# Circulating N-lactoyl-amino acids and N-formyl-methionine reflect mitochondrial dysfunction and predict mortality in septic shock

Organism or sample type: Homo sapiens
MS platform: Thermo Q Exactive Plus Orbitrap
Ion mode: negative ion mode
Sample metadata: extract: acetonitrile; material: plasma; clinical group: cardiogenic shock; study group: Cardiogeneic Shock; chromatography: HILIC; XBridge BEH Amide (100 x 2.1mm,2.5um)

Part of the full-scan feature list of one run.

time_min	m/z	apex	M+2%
3.27	112.052	1.9e7	-
3.27	261.088	4.9e6	-
3.27	239.093	1.9e6	-
3.29	181.051	1.9e7	1
3.29	148.028	8.2e6	37
3.29	249.088	3.1e6	-
3.29	281.070	2.4e6	30
3.29	353.161	8.2e5	-
3.29	263.064	7.3e5	-
3.36	198.954	7.8e5	-
3.38	89.025	1.5e6	-
3.40	281.055	3.4e6	32
3.45	160.842	1.3e6	-
3.45	162.839	1.2e6	-
3.45	197.808	8.6e5	-
3.53	619.289	9.8e5	9
3.53	160.842	9.1e5	-
3.53	162.839	8.6e5	-
3.57	89.025	4.7e6	-
3.62	89.025	5.7e6	-
3.62	103.040	2.5e6	-
3.62	739.803	1.9e6	32
3.64	243.135	9.1e5	-
3.66	241.120	4.1e6	1
3.66	139.985	8.9e5	-
3.68	137.024	1.0e6	-
3.70	263.104	2.4e7	1
3.70	102.020	2.6e6	3
3.70	145.062	1.2e6	-
3.72	101.025	2.7e6	6
3.72	311.071	1.2e6	-
3.72	182.028	1.1e6	-
3.72	117.019	1.1e6	-
3.72	128.035	9.7e5	-
3.72	142.051	8.6e5	-
3.72	116.035	8.1e5	-
3.72	222.077	8.1e5	-
3.72	131.035	7.4e5	-
3.74	103.040	5.9e7	1
3.74	124.991	1.2e7	4
3.74	89.025	1.1e7	-
3.74	215.074	1.0e7	-
3.74	218.092	5.5e6	-
3.74	151.026	3.3e6	2
3.74	214.077	2.3e6	37
3.74	75.009	2.0e6	22
3.74	85.005	1.4e6	-
3.74	255.233	1.3e6	-
3.74	117.056	1.2e6	-
3.74	217.096	1.2e6	-
3.74	481.245	9.8e5	-
3.74	249.044	8.2e5	-
3.74	107.062	7.2e5	-
3.78	92.928	8.0e6	-
3.80	194.046	8.2e6	-
3.80	94.925	6.3e6	-
3.80	274.003	8.0e5	-
3.82	225.025	2.6e6	-
3.82	216.981	1.3e6	-
3.82	101.061	1.1e6	-
3.84	273.146	1.0e7	1
3.84	208.935	1.1e6	-
3.86	92.928	9.5e6	-
3.86	134.895	5.9e6	-
3.86	136.892	1.9e6	-
3.86	96.922	1.2e6	-
3.86	194.906	9.0e5	-
3.86	116.929	7.8e5	-
3.88	511.292	3.9e6	6
3.88	267.074	8.3e5	-
3.88	315.042	8.2e5	-
3.88	96.970	8.0e5	-
3.90	94.925	6.6e6	-
3.90	117.056	1.5e6	-
3.90	825.840	1.1e6	36
3.92	261.088	6.8e6	-
3.92	525.271	4.0e6	6
3.92	429.167	1.4e6	-
3.92	170.119	1.2e6	-
3.97	184.048	4.1e6	-
3.97	197.808	2.2e6	-
3.97	195.811	1.8e6	-
3.97	160.062	1.5e6	-
3.97	199.805	1.0e6	-
4.03	141.017	4.1e6	-
4.03	300.040	8.2e5	-
4.05	82.954	2.2e6	-
4.05	111.020	1.4e6	-
4.05	165.019	1.3e6	-
4.05	155.010	1.2e6	-
4.05	239.060	1.2e6	31
4.05	539.250	9.7e5	-
4.05	83.025	8.7e5	-
4.05	84.951	7.7e5	-
4.07	203.083	3.3e7	-
4.07	261.041	1.8e6	30
4.07	541.266	1.7e6	-
4.07	288.986	8.0e5	-
4.07	349.017	7.2e5	-
4.09	92.035	1.2e8	-
4.09	216.981	9.5e6	4
4.09	137.024	2.8e6	-
4.09	261.079	1.2e6	-
4.09	171.028	7.3e5	-
4.11	89.025	8.2e8	1
4.11	103.040	1.1e7	-
4.11	199.038	3.5e6	51
4.11	126.905	1.1e6	-
4.13	92.035	2.7e8	1
4.13	164.072	5.6e7	-
4.13	187.042	4.1e7	1
4.13	90.028	2.8e7	8
4.13	190.052	2.2e7	1
4.13	719.888	1.2e7	67
4.13	186.046	1.0e7	28
4.13	189.056	5.7e6	-
4.13	193.062	3.0e6	-
4.13	87.009	2.9e6	-
4.13	221.012	2.9e6	-
4.13	223.082	1.7e6	-
4.13	179.056	1.5e6	-
4.13	224.022	1.4e6	-
4.13	723.883	1.2e6	-
4.13	147.045	1.2e6	-
4.13	182.066	1.1e6	-
4.13	781.813	9.4e5	38
4.13	71.014	9.1e5	-
4.13	192.066	8.8e5	-
4.15	90.028	2.6e7	9
4.15	89.053	5.4e6	-
4.15	89.028	5.1e6	-
4.15	88.997	3.7e6	-
4.15	89.029	2.3e6	-
4.15	89.030	1.2e6	-
4.15	204.048	1.1e6	-
4.15	89.016	9.0e5	-
4.15	89.030	7.8e5	-
4.16	103.040	1.1e8	12
4.16	201.058	6.7e6	12
4.16	104.044	4.6e6	6
4.16	200.061	1.6e6	-
4.16	683.911	1.3e6	32
4.16	89.034	1.1e6	-
4.18	204.068	1.7e6	-
4.24	189.041	3.7e6	-
4.24	73.030	1.4e6	-
4.24	261.088	1.2e6	-
4.26	130.087	9.4e7	1
4.26	90.427	8.1e5	-
4.28	126.905	3.1e7	-
4.28	906.942	4.2e6	5
4.28	868.889	1.6e6	-
4.28	879.896	1.2e6	-
4.30	775.850	2.6e8	3
4.30	835.869	5.0e7	-
4.30	86.208	1.4e7	-
4.30	865.879	5.8e6	5
4.30	130.051	3.1e6	-
4.30	92.877	2.3e6	-
4.30	818.853	1.6e6	-
4.30	135.068	1.5e6	-
4.30	88.041	1.0e6	-
4.30	541.265	8.0e5	-
4.32	811.826	9.6e7	33
4.32	837.846	1.4e7	6
4.32	243.062	3.4e6	-
4.32	131.091	1.9e6	-
4.32	90.428	1.3e6	-
4.34	90.206	5.1e6	-
4.34	90.204	8.9e5	-
4.36	183.016	1.1e7	-
4.36	959.871	1.5e6	5
4.36	85.005	7.3e5	-
4.38	218.103	3.4e6	-
4.38	312.109	1.7e6	-
4.40	92.035	1.2e7	-
4.40	146.046	8.1e5	-
4.42	89.025	3.7e7	-
4.42	119.035	1.6e7	1
4.44	130.087	4.6e7	-
4.48	89.025	2.9e7	-
4.48	134.895	1.1e6	-
4.50	160.062	1.4e6	-
4.54	256.060	1.3e6	30
4.54	151.061	1.0e6	-
4.54	130.051	7.3e5	-
4.56	75.009	3.3e6	1
4.56	116.035	8.8e5	-
4.58	148.044	7.8e6	-
4.58	222.135	7.3e5	-
4.60	144.030	7.4e5	-
4.64	151.007	9.1e5	4
4.66	176.093	7.3e5	-
4.74	311.666	1.8e6	-
4.74	96.021	1.2e6	-
4.74	83.025	9.8e5	-
4.74	85.005	8.8e5	-
4.76	958.886	3.9e6	6
4.76	387.053	2.1e6	-
4.78	182.032	7.8e7	1
4.78	180.067	3.0e7	1
4.78	139.026	1.1e7	1
4.78	165.005	8.3e6	1
4.78	96.021	2.3e6	-
4.80	183.029	1.4e6	-
4.80	385.088	7.2e5	-
4.86	199.969	7.2e6	9
4.86	326.088	3.3e6	2
4.88	116.072	8.6e7	-
4.88	117.075	4.6e6	-
4.88	146.046	3.6e6	-
4.88	134.895	1.3e6	-
4.88	146.082	7.2e5	-
4.90	128.035	2.9e7	1
4.90	89.025	1.1e7	-
4.90	308.099	1.9e6	-
4.90	129.039	1.5e6	-
4.90	83.025	1.1e6	-
4.92	124.007	2.1e7	5
4.92	900.862	3.0e6	8
4.92	271.004	1.8e6	8
4.94	185.057	2.2e6	2
4.96	105.019	2.2e6	-
5.02	180.034	1.6e6	-
5.02	82.954	1.0e6	-
5.02	149.055	8.7e5	-
5.02	360.097	7.4e5	-
5.03	114.056	3.9e7	-
5.03	105.019	5.8e6	-
5.03	184.098	1.6e6	-
5.03	242.052	1.5e6	-
5.03	196.059	1.5e6	-
5.03	90.019	9.8e5	-
5.05	92.035	2.2e7	-
5.05	101.025	1.8e7	-
5.05	294.120	1.3e7	1
5.05	74.024	1.2e7	-
5.05	141.017	9.5e6	1
5.05	300.140	4.6e6	-
5.05	351.141	2.6e6	3
5.05	171.078	2.2e6	-
5.05	360.131	2.1e6	-
5.05	89.043	1.5e6	-
5.05	177.041	1.3e6	-
5.05	357.161	1.1e6	-
5.05	248.072	7.1e5	-
5.07	181.072	2.4e7	1
5.07	149.055	7.0e6	-
5.07	217.048	6.7e6	33
5.07	95.014	3.1e6	-
5.07	222.047	1.3e6	-
5.07	955.910	1.0e6	12
5.07	366.151	7.2e5	-
5.09	215.033	1.6e8	33
5.09	89.025	6.4e7	-
5.09	221.053	6.2e7	-
5.09	101.025	2.7e7	-
5.09	223.050	2.0e7	-
5.09	220.050	3.9e6	-
5.09	116.072	2.3e6	-
5.09	543.281	8.3e5	-
5.09	91.031	7.3e5	-
5.11	71.014	2.8e7	-
5.11	85.030	5.9e6	-
5.11	132.030	4.3e6	-
5.11	126.905	1.4e6	-
5.13	319.115	8.2e5	-
5.15	92.035	3.3e7	-
5.15	139.051	1.5e6	-
5.15	446.203	1.2e6	-
5.15	342.123	7.8e5	-
5.15	173.057	7.2e5	-
5.17	179.056	1.5e8	1
5.17	89.025	8.1e7	1
5.17	185.076	5.8e7	1
5.17	113.025	5.5e7	1
5.17	71.014	3.9e7	2
5.17	101.025	3.9e7	1
5.17	161.046	3.6e7	1
5.17	119.035	3.2e7	1
5.17	143.035	2.6e7	1
5.17	118.041	2.2e7	-
5.17	239.077	1.9e7	1
5.17	74.024	1.8e7	-
5.17	105.038	1.4e7	-
5.17	167.066	1.4e7	-
5.17	123.048	1.2e7	-
5.17	131.035	1.1e7	1
5.17	87.009	1.0e7	2
5.17	149.055	9.4e6	-
5.17	149.046	8.6e6	-
5.17	85.030	8.1e6	10
5.17	245.097	7.3e6	2
5.17	359.120	6.3e6	3
5.17	222.062	5.8e6	-
5.17	184.073	4.1e6	-
5.17	136.052	4.0e6	-
5.17	90.019	3.7e6	-
5.17	125.024	2.6e6	-
5.17	154.062	2.4e6	-
5.17	228.082	2.3e6	-
5.17	83.014	2.2e6	-
5.17	155.046	1.9e6	-
5.17	100.031	1.7e6	-
5.17	269.088	1.3e6	-
5.17	117.038	1.1e6	-
5.17	75.000	1.0e6	-
5.17	115.040	8.9e5	-
5.17	166.062	8.8e5	-
5.17	97.030	8.6e5	-
5.17	225.062	8.2e5	-
5.17	310.097	7.4e5	22
5.19	775.847	4.5e6	-
5.19	95.014	4.5e6	-
5.19	365.140	4.4e6	-
5.19	72.993	2.9e6	-
5.19	221.067	1.9e6	25
5.19	75.009	1.6e6	-
5.19	73.030	1.5e6	-
5.19	379.146	1.3e6	-
5.19	102.056	1.1e6	-
5.19	99.009	9.9e5	-
5.19	371.160	9.4e5	-
5.19	409.695	8.8e5	-
5.19	153.017	8.5e5	-
5.19	227.087	7.3e5	-
5.21	135.030	4.8e7	1
5.21	71.014	3.0e7	2
5.21	367.105	1.1e7	3
5.21	373.126	7.4e6	3
5.21	366.109	2.8e6	-
5.21	372.130	1.7e6	-
5.23	102.056	3.5e6	-
5.27	167.021	1.5e8	1
5.27	168.018	2.2e6	-
5.27	256.991	1.6e6	-
5.27	278.125	9.2e5	-
5.29	335.050	4.1e7	1
5.29	182.032	1.8e7	-
5.29	165.005	6.5e6	16
5.29	166.013	6.0e6	-
5.29	357.032	3.8e6	-
5.29	183.016	3.5e6	-
5.29	315.042	2.6e6	3
5.29	139.026	2.0e6	-
5.29	116.929	1.5e6	-
5.29	249.024	1.3e6	-
5.29	154.966	1.2e6	-
5.29	181.000	1.0e6	-
5.31	323.079	7.8e5	-
5.31	82.954	7.7e5	-
5.35	160.062	7.2e5	-
5.37	101.061	8.5e5	-
5.41	158.989	8.6e6	-
5.41	158.970	1.6e6	-
5.41	180.088	9.1e5	-
5.41	83.025	8.9e5	-
5.43	156.991	2.8e8	-
5.43	114.980	2.4e6	-
5.43	142.975	2.2e6	-
5.43	181.072	7.7e5	-
5.43	337.054	7.5e5	-
5.45	137.996	1.5e6	-
5.45	187.001	7.6e5	-
5.47	156.986	2.2e6	-
5.47	156.983	1.9e6	-
5.47	157.055	1.1e6	-
5.47	91.050	9.9e5	-
5.49	88.041	6.8e6	-
5.49	139.976	6.0e6	8
5.49	142.975	2.7e6	7
5.49	156.998	2.0e6	-
5.49	156.981	7.7e5	-
5.49	355.946	7.4e5	-
5.51	744.853	9.2e5	58
5.53	156.991	3.3e8	8
5.53	352.945	3.6e7	22
5.53	254.968	1.8e7	14
5.53	450.922	1.8e7	28
5.53	646.876	2.6e6	41
5.53	137.996	1.4e6	-
5.53	580.936	1.2e6	35
5.55	91.051	4.4e7	-
5.55	189.028	3.2e7	8
5.55	186.017	2.8e7	8
5.55	218.054	6.5e6	-
5.55	548.899	6.4e6	35
5.55	384.982	4.1e6	18
5.55	221.064	3.8e6	-
5.55	381.972	3.6e6	20
5.55	215.044	2.9e6	-
5.55	482.959	2.4e6	29
5.55	479.949	2.3e6	25
5.55	287.005	1.8e6	-
5.55	283.995	1.6e6	15
5.55	577.926	1.1e6	33
5.55	335.930	1.0e6	22
5.55	90.047	1.0e6	-
5.55	784.788	7.7e5	-
5.56	88.041	3.6e7	-
